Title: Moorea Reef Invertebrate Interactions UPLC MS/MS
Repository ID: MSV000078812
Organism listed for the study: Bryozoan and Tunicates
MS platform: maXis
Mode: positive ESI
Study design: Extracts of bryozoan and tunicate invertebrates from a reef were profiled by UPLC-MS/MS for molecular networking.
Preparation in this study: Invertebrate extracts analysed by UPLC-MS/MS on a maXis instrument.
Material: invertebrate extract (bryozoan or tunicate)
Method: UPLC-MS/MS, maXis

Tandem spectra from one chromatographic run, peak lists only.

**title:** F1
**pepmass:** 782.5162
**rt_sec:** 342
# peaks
154.166	1;
160.803	1;
184.072	3;
193.870	2;
209.167	1;
239.854	2;
300.739	1;
303.315	1;
308.079	1;
318.943	2;
343.835	2;
353.244	2;
355.899	1;
358.790	1;
363.102	1;
368.220	1;
368.261	1;
368.312	100;
369.029	1;
369.316	30;
370.312	4;
437.194	24;
438.196	5;
439.195	2;
517.940	1;
541.264	2;
597.434	1;
716.704	2

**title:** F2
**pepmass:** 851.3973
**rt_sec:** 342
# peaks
133.088	23;
317.705	18;
330.776	25;
339.255	21;
346.336	18;
412.867	12;
432.980	12;
436.814	16;
436.968	18;
437.193	100;
437.463	17;
438.071	20;
438.191	32;
439.291	12;
441.374	14;
459.179	18;
475.158	14;
573.278	12;
575.289	14;
641.298	15;
654.252	23;
658.395	18;
704.235	20;
722.654	14;
737.659	12;
742.746	14;
774.529	13;
808.007	16

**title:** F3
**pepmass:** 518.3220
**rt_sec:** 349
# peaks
124.999	13;
135.057	9;
141.046	7;
155.064	9;
159.067	8;
164.009	7;
184.072	100;
185.071	13;
199.988	9;
218.976	10;
251.185	7;
292.984	9;
303.283	9;
304.948	12;
307.161	8;
309.235	10;
320.294	7;
353.891	8;
359.256	9;
399.256	7;
416.293	9;
421.233	8;
439.238	16;
440.251	14;
443.369	7;
454.808	8;
458.251	9;
516.312	9

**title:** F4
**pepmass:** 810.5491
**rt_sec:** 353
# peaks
135.001	16;
181.088	13;
184.071	20;
186.063	15;
254.128	15;
295.218	18;
330.964	13;
351.004	14;
353.917	12;
395.952	11;
396.344	100;
397.352	45;
437.195	17;
437.206	13;
438.190	33;
479.203	12;
584.879	13;
590.777	18;
632.839	13;
634.726	13;
639.496	13;
663.257	13;
678.210	13;
702.289	12;
705.048	12;
719.043	13;
726.781	15;
750.152	14

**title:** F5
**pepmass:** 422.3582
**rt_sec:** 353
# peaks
57.923	26;
111.054	25;
146.979	26;
149.097	35;
201.936	35;
224.056	34;
225.099	31;
239.743	26;
249.919	25;
262.897	25;
290.891	27;
307.691	30;
313.198	58;
313.352	37;
314.337	34;
316.875	30;
331.210	41;
341.000	26;
343.185	29;
356.225	26;
356.349	32;
357.311	29;
357.358	40;
358.349	31;
359.356	30;
419.389	27;
420.308	29;
422.358	100

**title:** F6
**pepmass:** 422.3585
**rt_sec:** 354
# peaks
124.995	33;
141.128	36;
149.060	33;
157.029	30;
157.062	40;
159.077	33;
210.937	37;
227.070	31;
240.098	39;
240.918	48;
248.118	32;
253.273	34;
255.869	36;
275.116	33;
313.208	43;
314.218	33;
314.387	30;
350.818	31;
355.194	30;
357.354	100;
358.360	87;
360.850	30;
370.878	33;
403.228	36;
406.899	30;
419.386	32;
420.344	33;
422.357	90

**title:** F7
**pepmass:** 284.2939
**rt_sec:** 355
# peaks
88.077	8;
102.088	9;
104.105	10;
107.056	12;
125.938	9;
128.981	7;
135.082	12;
136.933	11;
163.015	8;
170.995	8;
174.985	7;
175.951	10;
180.954	9;
188.920	5;
188.999	12;
195.087	15;
200.092	7;
204.949	9;
214.934	8;
226.957	14;
242.152	9;
242.948	7;
246.995	10;
248.999	8;
262.945	8;
268.290	9;
269.912	10;
284.292	100

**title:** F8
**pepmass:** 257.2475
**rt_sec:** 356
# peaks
95.049	36;
98.976	35;
105.073	37;
106.976	34;
110.973	39;
111.980	31;
113.997	46;
116.931	42;
120.084	39;
131.001	23;
133.065	35;
143.104	40;
155.000	32;
160.017	54;
181.922	41;
184.982	25;
198.001	39;
198.049	34;
198.914	26;
200.928	38;
201.072	39;
211.073	34;
216.921	36;
218.945	36;
226.909	31;
234.957	29;
236.943	37;
252.951	100

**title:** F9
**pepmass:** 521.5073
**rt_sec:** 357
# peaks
104.105	31;
120.962	16;
146.000	17;
184.073	100;
184.096	17;
185.079	31;
233.074	20;
243.152	18;
260.051	16;
338.299	26;
338.332	17;
340.204	17;
387.380	17;
392.891	24;
404.480	26;
408.088	23;
419.843	24;
421.259	18;
424.306	18;
424.461	19;
440.237	18;
441.244	18;
442.495	39;
451.471	16;
463.219	17;
481.233	23;
504.870	21;
507.498	31

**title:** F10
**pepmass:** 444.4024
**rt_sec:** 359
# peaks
132.098	29;
141.973	39;
207.133	33;
213.987	30;
228.232	30;
235.122	28;
241.116	30;
256.187	32;
259.948	30;
271.273	33;
273.259	31;
277.096	28;
295.188	30;
328.876	27;
336.328	30;
338.340	77;
349.222	28;
368.745	39;
380.352	46;
382.374	56;
383.377	85;
384.375	29;
391.131	29;
423.224	30;
426.377	39;
441.376	56;
442.389	49;
444.404	100

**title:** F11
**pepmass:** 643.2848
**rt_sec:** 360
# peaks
104.107	43;
154.063	29;
185.074	36;
199.153	31;
283.018	100;
323.170	33;
335.157	32;
342.295	37;
346.232	39;
361.290	40;
362.272	34;
365.174	31;
373.315	30;
396.341	30;
415.097	30;
444.908	32;
460.860	30;
463.218	44;
479.059	39;
504.825	39;
525.299	34;
535.072	30;
537.075	43;
545.353	33;
555.076	36;
560.209	34;
581.258	34;
643.277	47

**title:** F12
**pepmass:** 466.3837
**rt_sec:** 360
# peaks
104.105	15;
107.082	15;
109.097	15;
111.115	14;
141.070	15;
146.060	16;
165.030	15;
181.010	17;
231.204	18;
255.128	16;
302.145	15;
308.872	18;
323.170	18;
327.298	16;
338.888	17;
346.332	18;
360.239	18;
373.138	15;
374.172	18;
382.132	15;
391.792	20;
402.378	17;
407.095	16;
408.112	15;
415.652	16;
419.175	16;
463.423	18;
466.384	100

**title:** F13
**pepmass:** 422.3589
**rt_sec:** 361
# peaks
129.049	8;
149.094	7;
195.871	7;
222.007	10;
222.265	9;
276.127	8;
288.913	9;
293.195	9;
303.020	9;
311.808	12;
317.139	12;
323.842	9;
324.666	9;
332.217	10;
335.153	17;
352.833	11;
353.156	8;
354.162	17;
354.853	8;
355.179	9;
356.353	8;
357.355	13;
358.357	26;
368.156	8;
419.386	9;
420.287	8;
420.348	20;
422.360	100

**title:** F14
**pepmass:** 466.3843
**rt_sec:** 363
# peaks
64.063	12;
111.117	15;
116.006	14;
123.042	14;
124.996	12;
135.114	17;
143.142	13;
145.102	16;
149.090	14;
151.149	14;
228.004	17;
267.119	12;
290.898	14;
299.899	13;
306.319	13;
336.352	16;
336.860	13;
353.319	12;
354.865	12;
374.019	15;
385.109	16;
400.848	15;
417.199	12;
428.853	13;
434.361	21;
438.196	14;
464.370	26;
466.384	100

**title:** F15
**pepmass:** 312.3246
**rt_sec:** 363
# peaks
98.104	58;
100.074	43;
102.917	52;
109.103	75;
131.003	64;
165.091	49;
180.957	56;
182.187	54;
184.212	69;
187.803	54;
212.912	46;
242.920	49;
244.025	46;
245.949	51;
246.910	52;
258.291	47;
259.291	48;
259.890	44;
260.892	57;
261.142	65;
276.906	53;
277.901	53;
278.953	62;
288.920	44;
291.910	73;
294.328	49;
296.296	52;
312.326	100

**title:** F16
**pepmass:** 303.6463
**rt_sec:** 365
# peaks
105.067	27;
106.089	33;
122.012	33;
136.115	27;
136.929	55;
142.040	29;
166.059	25;
170.021	27;
170.956	28;
172.175	32;
181.027	35;
184.072	72;
197.048	26;
207.998	28;
212.235	100;
213.238	26;
214.919	28;
218.212	33;
222.105	29;
223.078	30;
224.107	53;
230.923	28;
235.992	32;
239.266	32;
240.096	28;
241.858	32;
257.089	27;
263.911	33

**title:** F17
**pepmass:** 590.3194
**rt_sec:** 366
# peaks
104.110	27;
129.076	30;
138.092	29;
146.981	58;
184.074	31;
206.064	28;
236.102	31;
263.123	49;
322.169	32;
329.948	31;
342.994	28;
385.279	54;
385.331	31;
407.252	29;
408.261	67;
409.254	29;
451.498	34;
453.851	36;
498.184	36;
502.794	31;
531.246	100;
531.296	32;
532.251	58;
533.267	30;
534.281	29;
566.820	27;
588.257	29;
590.326	45

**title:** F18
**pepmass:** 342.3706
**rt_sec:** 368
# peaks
51.906	26;
105.034	25;
106.085	22;
116.929	32;
128.061	23;
135.054	25;
148.888	25;
160.110	22;
164.991	21;
174.088	39;
174.184	32;
191.917	23;
199.091	37;
203.162	38;
220.929	21;
220.950	33;
240.931	23;
243.950	29;
251.270	27;
254.110	27;
266.281	23;
275.186	23;
276.911	23;
283.272	23;
291.896	22;
295.195	25;
295.222	25;
342.372	100

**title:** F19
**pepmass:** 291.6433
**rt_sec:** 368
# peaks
91.051	36;
104.108	39;
115.046	57;
144.088	30;
145.112	39;
148.973	33;
149.009	37;
161.093	35;
163.137	35;
171.037	45;
180.946	40;
181.927	33;
184.069	100;
185.076	37;
192.913	43;
196.136	45;
196.961	37;
214.005	44;
214.916	33;
216.936	32;
225.105	41;
231.204	30;
236.050	44;
251.103	39;
254.014	35;
258.050	43;
259.938	33;
275.103	36

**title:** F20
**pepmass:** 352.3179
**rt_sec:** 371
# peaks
83.976	55;
106.083	100;
111.048	46;
122.912	33;
130.992	47;
140.025	56;
162.939	34;
171.029	45;
175.999	55;
177.006	27;
181.005	37;
198.881	65;
216.974	41;
256.898	67;
266.954	34;
268.946	49;
291.058	38;
291.119	41;
291.940	44;
292.318	52;
297.170	55;
301.099	40;
310.303	44;
327.896	33;
336.328	39;
338.336	70;
338.371	56;
352.313	63

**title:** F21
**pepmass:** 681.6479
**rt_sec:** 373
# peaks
115.038	22;
251.072	19;
266.252	17;
288.937	22;
299.165	15;
308.980	14;
330.346	23;
352.112	14;
352.265	16;
352.318	100;
353.317	21;
387.207	22;
391.764	25;
396.340	17;
421.218	16;
448.358	24;
459.252	26;
502.200	18;
502.267	14;
564.294	16;
566.232	21;
575.785	27;
578.753	22;
596.724	15;
614.718	15;
618.729	16;
678.273	16;
679.330	19

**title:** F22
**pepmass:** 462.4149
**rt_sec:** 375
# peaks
133.106	10;
147.114	15;
174.942	10;
176.993	15;
186.954	10;
220.049	11;
250.942	10;
256.268	12;
275.159	11;
306.154	10;
310.885	11;
312.356	10;
323.223	10;
325.691	13;
328.894	13;
356.351	84;
357.353	57;
374.865	12;
381.281	10;
400.375	86;
401.380	23;
402.375	12;
417.232	46;
419.174	12;
419.261	10;
456.209	10;
460.373	11;
462.415	100

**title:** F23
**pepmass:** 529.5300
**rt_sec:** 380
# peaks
99.067	6;
102.091	6;
103.038	7;
108.924	7;
111.054	7;
115.115	6;
171.016	8;
172.951	6;
186.141	6;
192.239	6;
200.077	6;
225.108	6;
256.206	6;
256.262	100;
257.268	21;
257.303	5;
258.275	11;
277.033	5;
284.298	5;
291.257	6;
306.144	5;
376.971	5;
383.143	5;
397.854	7;
403.204	5;
453.278	6;
478.676	6;
489.247	5

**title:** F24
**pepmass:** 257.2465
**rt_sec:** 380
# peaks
59.963	17;
98.980	25;
110.972	24;
118.920	26;
131.961	8;
136.931	100;
154.940	26;
162.979	23;
164.060	33;
167.119	26;
175.963	25;
176.934	22;
180.962	13;
181.951	13;
198.914	6;
200.920	43;
203.057	30;
212.964	21;
214.985	25;
216.932	34;
218.944	15;
234.937	41;
235.937	36;
236.080	18;
236.937	23;
252.948	25;
253.973	21;
254.960	28

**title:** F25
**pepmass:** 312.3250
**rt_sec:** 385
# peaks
113.026	22;
127.036	26;
133.058	26;
136.931	31;
168.915	33;
174.903	53;
181.988	21;
185.052	28;
192.954	22;
208.027	22;
212.993	29;
222.908	25;
237.099	24;
249.040	26;
252.947	24;
258.910	26;
260.927	22;
261.924	24;
265.153	31;
276.914	46;
277.908	26;
277.937	25;
278.243	28;
294.309	28;
294.918	22;
296.909	23;
306.935	28;
312.324	100

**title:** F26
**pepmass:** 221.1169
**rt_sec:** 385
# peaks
105.071	74;
109.063	45;
116.927	45;
117.074	42;
119.083	32;
122.029	48;
128.058	35;
133.067	41;
136.884	37;
136.935	46;
137.061	75;
138.963	51;
141.081	55;
144.093	43;
145.065	51;
146.079	46;
152.951	35;
161.098	33;
163.002	41;
163.078	100;
164.086	47;
171.123	56;
174.976	41;
176.118	40;
179.038	40;
182.958	38;
184.998	40;
190.967	51

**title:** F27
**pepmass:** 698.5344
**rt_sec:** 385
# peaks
63.076	11;
226.965	10;
327.248	11;
378.335	15;
382.350	10;
390.726	10;
415.311	10;
417.726	12;
421.224	10;
422.361	100;
423.366	41;
424.370	21;
451.231	9;
454.350	11;
466.384	8;
472.024	9;
496.254	10;
512.283	10;
517.134	11;
524.274	11;
530.806	10;
553.203	12;
558.755	8;
583.826	9;
590.385	8;
596.141	8;
619.090	9;
650.249	10

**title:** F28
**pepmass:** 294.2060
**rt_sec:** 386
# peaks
111.039	28;
115.055	30;
131.040	45;
135.082	30;
141.067	34;
146.076	39;
146.967	30;
154.938	36;
158.927	34;
161.093	100;
161.126	27;
162.101	27;
165.058	39;
170.912	34;
172.948	38;
175.108	35;
179.153	27;
182.985	32;
188.922	30;
203.102	30;
205.872	30;
207.926	34;
221.101	30;
221.124	44;
244.948	31;
248.946	27;
258.971	29;
269.070	26

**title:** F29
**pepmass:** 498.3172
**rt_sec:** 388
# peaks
95.087	39;
98.983	39;
99.083	40;
104.106	51;
106.052	54;
125.004	37;
155.013	73;
200.200	82;
203.127	40;
212.152	39;
228.232	42;
236.143	100;
276.153	36;
325.286	45;
334.887	46;
339.306	36;
351.295	36;
385.159	37;
395.228	41;
403.136	40;
414.813	43;
419.195	36;
423.048	45;
435.219	64;
443.281	42;
475.221	42;
482.391	37;
496.320	39

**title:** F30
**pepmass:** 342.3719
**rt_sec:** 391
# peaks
105.034	15;
106.095	13;
134.046	19;
136.928	16;
161.103	12;
163.073	12;
173.116	15;
174.185	69;
184.206	14;
187.024	19;
200.094	12;
202.210	19;
203.999	17;
212.233	17;
225.240	19;
230.246	29;
231.251	28;
258.894	22;
259.163	16;
268.300	18;
269.308	15;
284.290	18;
286.308	17;
287.313	15;
290.898	16;
302.920	12;
334.909	16;
342.371	100

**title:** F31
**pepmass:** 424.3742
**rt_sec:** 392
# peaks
112.990	14;
123.119	15;
149.046	12;
167.142	14;
199.153	18;
220.944	15;
232.849	15;
240.918	16;
257.272	15;
267.978	23;
270.281	13;
305.191	13;
313.218	20;
315.162	18;
319.248	14;
331.208	13;
332.123	16;
333.138	15;
333.792	18;
343.178	16;
360.302	13;
360.865	13;
368.179	14;
376.314	15;
376.434	14;
392.280	16;
422.355	14;
424.375	100

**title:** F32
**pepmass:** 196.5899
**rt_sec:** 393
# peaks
116.974	31;
135.075	47;
135.119	30;
138.963	90;
140.956	17;
146.067	32;
147.059	41;
147.986	33;
149.072	36;
150.948	23;
152.959	45;
156.962	85;
157.955	27;
158.969	31;
161.105	42;
163.037	25;
164.079	62;
167.940	55;
173.077	42;
174.979	100;
176.210	18;
176.977	34;
178.950	46;
186.937	35;
187.070	29;
191.003	25;
192.982	53

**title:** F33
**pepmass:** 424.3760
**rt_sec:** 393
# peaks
125.109	13;
149.016	16;
149.128	10;
152.099	10;
165.078	16;
175.150	14;
184.068	11;
217.102	11;
220.935	12;
221.171	11;
239.186	11;
240.918	12;
253.165	11;
253.267	13;
256.257	13;
260.975	10;
295.078	12;
313.200	10;
335.207	14;
339.225	15;
349.355	10;
359.246	10;
361.288	15;
382.019	11;
390.254	11;
393.269	15;
419.166	10;
424.374	100

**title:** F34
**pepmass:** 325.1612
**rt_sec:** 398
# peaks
119.085	18;
121.010	100;
121.025	19;
136.945	33;
137.005	55;
144.011	53;
147.119	55;
153.003	47;
171.017	28;
172.013	42;
179.139	20;
185.049	27;
186.217	45;
195.941	24;
203.993	41;
210.963	44;
216.248	27;
222.896	21;
226.929	35;
227.880	41;
232.928	40;
242.901	57;
245.191	39;
251.112	42;
262.130	30;
267.174	29;
290.891	35;
296.957	21

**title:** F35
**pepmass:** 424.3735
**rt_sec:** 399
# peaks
109.082	18;
122.067	22;
135.054	15;
152.956	16;
162.018	21;
167.062	17;
199.046	15;
203.045	15;
208.133	17;
209.959	16;
218.988	17;
247.176	15;
248.184	22;
262.897	16;
266.171	14;
268.160	15;
280.050	15;
286.094	15;
313.204	19;
328.890	20;
331.199	15;
349.222	16;
351.325	17;
368.878	15;
383.151	20;
393.203	18;
422.360	16;
424.377	100

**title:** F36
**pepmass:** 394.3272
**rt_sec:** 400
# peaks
137.003	48;
140.956	54;
151.102	57;
171.002	42;
185.074	46;
209.049	46;
209.184	39;
210.960	49;
215.094	48;
216.066	47;
241.082	51;
242.944	41;
283.020	40;
283.223	43;
286.164	39;
286.716	57;
294.883	48;
295.191	44;
301.139	59;
325.200	44;
328.241	49;
330.392	42;
334.843	49;
343.221	51;
354.321	59;
377.933	42;
392.319	47;
394.329	100

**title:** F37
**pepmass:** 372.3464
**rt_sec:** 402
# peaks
106.087	48;
128.069	18;
133.099	17;
135.077	20;
137.131	20;
149.011	20;
155.143	25;
158.200	26;
159.100	22;
185.003	21;
239.167	21;
250.866	30;
252.921	23;
259.140	22;
260.904	19;
264.262	21;
275.013	21;
290.894	22;
292.916	22;
311.295	100;
312.320	26;
336.859	21;
338.340	26;
352.350	29;
359.253	20;
363.913	21;
369.428	18;
370.411	23

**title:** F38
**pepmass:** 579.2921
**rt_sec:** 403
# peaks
104.109	9;
184.068	7;
232.879	12;
249.039	8;
289.224	11;
291.851	8;
299.247	8;
300.287	7;
301.140	100;
302.141	20;
303.147	8;
305.201	8;
310.281	8;
339.031	8;
383.322	9;
446.893	12;
447.226	7;
450.209	7;
450.821	8;
457.012	8;
457.046	7;
464.492	8;
531.117	7;
534.115	7;
541.127	12;
550.352	9;
577.179	7;
577.322	7

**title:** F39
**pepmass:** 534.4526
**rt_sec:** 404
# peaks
99.875	15;
104.109	16;
165.050	15;
177.789	16;
184.077	23;
194.997	20;
208.948	15;
219.173	28;
219.177	27;
256.262	100;
257.264	15;
258.110	15;
263.732	15;
274.272	17;
290.195	17;
315.156	17;
327.161	16;
333.178	18;
339.258	19;
353.299	29;
412.894	18;
428.869	17;
430.827	16;
441.246	15;
448.227	15;
466.182	18;
469.197	15;
534.457	26

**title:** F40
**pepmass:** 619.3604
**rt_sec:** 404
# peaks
103.024	30;
104.113	25;
184.072	27;
203.028	24;
245.072	24;
256.260	28;
261.171	24;
294.177	31;
296.905	40;
298.859	27;
299.963	27;
301.138	100;
302.145	30;
340.225	25;
343.233	24;
344.314	24;
344.853	26;
354.294	26;
357.063	27;
361.209	26;
380.349	28;
389.802	32;
392.857	28;
458.237	26;
480.849	28;
497.220	29;
537.217	27;
577.404	30

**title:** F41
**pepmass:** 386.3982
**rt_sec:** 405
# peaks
72.094	16;
98.860	16;
112.092	18;
116.072	17;
125.004	14;
125.060	17;
170.179	15;
170.197	14;
181.072	17;
212.239	25;
213.228	15;
226.259	15;
235.979	18;
239.140	16;
240.899	18;
252.267	15;
274.269	20;
278.281	18;
306.349	17;
306.833	15;
324.320	23;
324.363	84;
325.333	15;
325.364	28;
330.067	17;
363.822	15;
384.315	14;
386.400	100

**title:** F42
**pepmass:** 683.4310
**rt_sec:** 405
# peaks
133.081	14;
200.097	14;
259.191	16;
301.136	14;
305.181	13;
325.286	17;
368.920	12;
411.001	16;
413.260	27;
464.333	13;
470.198	12;
501.122	16;
508.293	16;
522.198	14;
541.810	12;
560.774	12;
583.345	13;
583.773	16;
589.250	22;
618.357	15;
621.720	20;
623.814	12;
640.406	16;
643.268	14;
676.978	15;
680.384	12;
680.470	14;
683.432	100

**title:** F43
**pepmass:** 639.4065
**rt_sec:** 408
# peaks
107.082	9;
134.087	9;
135.020	12;
177.124	8;
184.075	12;
186.090	10;
220.084	11;
228.171	11;
258.088	8;
261.136	11;
262.226	9;
264.971	8;
284.159	13;
293.240	9;
306.203	13;
313.211	9;
337.093	10;
352.317	9;
352.345	10;
407.212	10;
410.872	13;
421.291	15;
424.879	11;
431.840	8;
438.332	8;
605.491	10;
637.365	13;
639.407	100

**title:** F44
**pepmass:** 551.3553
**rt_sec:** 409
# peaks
116.957	9;
124.995	10;
184.071	30;
217.111	10;
219.171	16;
221.130	11;
223.964	10;
228.226	13;
230.923	10;
252.128	12;
256.259	14;
265.143	9;
269.177	10;
308.903	9;
362.855	9;
424.973	10;
443.344	9;
452.191	11;
453.922	9;
475.231	9;
477.254	9;
481.203	10;
527.791	9;
529.111	10;
545.366	9;
548.390	10;
548.483	9;
551.355	100

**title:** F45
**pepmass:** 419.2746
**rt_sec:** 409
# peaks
71.982	22;
122.023	25;
125.133	19;
144.100	28;
163.098	21;
166.995	19;
180.179	22;
196.041	20;
207.987	21;
212.187	28;
252.147	27;
260.176	25;
279.009	22;
284.296	68;
293.134	20;
311.299	19;
314.892	22;
318.907	21;
331.221	25;
332.214	26;
339.218	19;
341.173	38;
345.219	23;
358.199	21;
367.191	21;
372.946	19;
378.265	22;
419.279	100

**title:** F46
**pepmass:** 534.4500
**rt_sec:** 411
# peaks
105.026	20;
133.085	18;
139.012	26;
172.013	24;
184.084	20;
219.171	32;
232.100	18;
256.262	100;
257.258	22;
292.141	25;
309.202	19;
352.989	19;
353.315	22;
371.127	18;
410.316	26;
420.189	23;
431.009	21;
447.289	30;
450.868	21;
467.248	20;
474.295	30;
478.928	19;
507.845	19;
517.399	23;
531.394	25;
531.448	23;
532.390	26;
534.450	69

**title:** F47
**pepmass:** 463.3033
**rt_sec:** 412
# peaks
181.083	11;
183.120	10;
199.111	12;
241.131	9;
248.130	11;
266.995	9;
275.152	14;
289.150	10;
292.906	9;
292.930	9;
293.141	9;
294.313	56;
296.840	12;
305.125	9;
305.897	14;
312.319	10;
321.812	9;
323.284	9;
349.177	10;
361.353	10;
363.883	10;
366.231	9;
368.887	10;
379.159	12;
400.238	11;
426.216	10;
460.275	11;
463.302	100

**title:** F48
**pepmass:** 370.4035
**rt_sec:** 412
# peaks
131.001	9;
150.872	12;
170.187	9;
171.190	12;
195.179	10;
202.212	7;
210.946	7;
212.233	11;
230.246	11;
231.252	9;
238.059	11;
258.318	10;
261.998	11;
267.077	8;
277.099	9;
295.314	8;
311.120	10;
311.297	10;
312.320	9;
318.857	10;
324.329	11;
326.381	12;
339.870	10;
340.354	8;
351.082	8;
352.388	14;
362.314	8;
370.403	100

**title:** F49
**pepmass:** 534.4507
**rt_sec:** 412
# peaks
155.071	25;
180.951	24;
182.937	27;
184.079	30;
200.120	24;
219.171	41;
256.261	100;
257.267	55;
263.116	26;
271.103	36;
292.960	32;
294.102	33;
305.209	24;
315.206	23;
326.029	26;
333.683	37;
358.312	27;
389.202	32;
398.863	24;
429.289	27;
434.883	27;
447.344	26;
472.802	23;
478.393	26;
493.917	23;
531.163	26;
531.383	43;
534.448	73

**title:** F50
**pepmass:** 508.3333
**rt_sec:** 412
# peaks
105.073	42;
150.062	43;
150.092	44;
169.832	37;
184.071	43;
219.062	41;
221.112	42;
234.156	37;
256.263	100;
256.936	38;
257.264	36;
274.262	38;
286.178	38;
287.131	57;
297.235	47;
338.310	37;
352.915	45;
361.149	40;
406.189	38;
422.868	48;
437.746	39;
446.852	43;
448.293	38;
451.497	44;
460.215	37;
463.203	38;
465.285	37;
508.331	84

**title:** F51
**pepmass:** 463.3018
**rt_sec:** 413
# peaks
152.836	15;
157.044	11;
162.951	13;
166.063	13;
192.957	13;
229.890	11;
240.104	12;
257.133	13;
262.181	12;
284.307	14;
294.316	58;
295.317	30;
297.252	12;
307.900	13;
312.324	11;
313.327	12;
316.079	12;
316.217	20;
319.156	11;
324.830	12;
335.003	11;
337.169	16;
341.103	13;
341.232	19;
357.360	11;
370.878	16;
439.228	11;
463.301	100
